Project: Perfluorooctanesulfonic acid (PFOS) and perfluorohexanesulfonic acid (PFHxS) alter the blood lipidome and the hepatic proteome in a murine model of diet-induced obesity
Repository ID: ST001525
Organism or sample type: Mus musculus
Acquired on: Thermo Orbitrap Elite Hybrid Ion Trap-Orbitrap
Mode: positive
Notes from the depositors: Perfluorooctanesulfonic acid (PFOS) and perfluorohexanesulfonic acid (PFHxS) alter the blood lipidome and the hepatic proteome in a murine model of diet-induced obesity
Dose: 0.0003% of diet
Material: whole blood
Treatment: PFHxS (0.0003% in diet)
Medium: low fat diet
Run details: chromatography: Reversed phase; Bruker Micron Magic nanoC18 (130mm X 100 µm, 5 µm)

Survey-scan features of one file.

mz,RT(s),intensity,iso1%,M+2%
623.410,3205,4.1e3,-,-
650.437,3205,2.1e3,-,-
855.513,3205,1.7e3,57,-
832.568,3205,1.6e3,-,-
854.552,3205,1.4e3,-,-
564.984,3205,1.3e3,-,-
798.562,3205,1.3e3,-,-
764.522,3205,1.3e3,-,-
723.436,3205,1.3e3,-,-
679.411,3205,1.2e3,65,-
543.117,3205,1.1e3,-,-
666.210,3205,1.1e3,-,-
569.341,3205,1.1e3,-,-
452.077,3205,1.0e3,-,-
594.376,3205,1.0e3,-,-
465.083,3205,9.9e2,-,-
441.297,3205,9.9e2,-,-
691.137,3205,9.8e2,-,-
943.567,3205,9.2e2,-,-
765.155,3205,9.1e2,-,-
968.247,3205,9.0e2,-,-
506.087,3205,8.7e2,-,-
840.573,3205,7.9e2,-,-
522.355,3210,1.9e3,-,-
542.121,3210,1.6e3,-,-
790.246,3210,1.5e3,79,61
860.600,3210,1.4e3,54,-
855.205,3210,1.2e3,77,-
811.489,3210,1.2e3,-,-
773.624,3210,1.1e3,-,-
707.168,3210,1.0e3,-,-
557.094,3210,8.3e2,-,-
804.262,3214,1.6e3,55,-
1185.307,3214,8.7e2,-,-
878.197,3214,7.7e2,-,-
896.226,3214,7.6e2,-,-
998.288,3219,1.1e4,87,77
850.251,3219,3.7e3,82,68
760.201,3219,2.4e3,64,44
518.322,3219,1.8e3,-,-
801.161,3219,1.2e3,-,-
747.189,3219,1.2e3,-,-
1115.286,3219,1.1e3,-,-
1222.344,3219,1.0e3,74,-
799.182,3219,9.6e2,67,-
1220.345,3219,9.1e2,-,-
782.533,3219,8.8e2,-,-
744.553,3219,7.7e2,-,-
546.282,3219,6.9e2,-,-
474.098,3219,6.8e2,-,-
1146.325,3223,2.6e3,115,97
1072.306,3223,2.2e3,106,99
836.199,3223,1.6e3,76,-
702.213,3223,1.2e3,-,-
908.238,3223,1.1e3,89,69
704.211,3223,6.3e2,-,-
539.953,3228,1.1e3,-,-
686.182,3230,1.7e3,-,-
931.264,3230,1.1e3,-,-
559.303,3230,7.2e2,-,-
500.933,3230,6.5e2,-,-
1075.306,3232,1.3e3,-,-
1150.323,3232,1.0e3,54,-
703.214,3232,8.6e2,-,-
808.570,3232,8.2e2,-,-
688.180,3232,7.0e2,-,-
648.280,3232,6.9e2,-,-
496.340,3234,1.2e4,-,-
1221.346,3237,9.4e2,-,-
854.247,3237,6.1e2,-,-
507.108,3239,6.4e2,-,-
853.249,3242,1.2e3,-,-
930.263,3246,2.9e3,-,-
984.236,3246,6.1e2,-,-
1003.284,3248,1.2e3,-,-
413.266,3249,1.2e3,-,-
454.901,3251,6.4e2,-,-
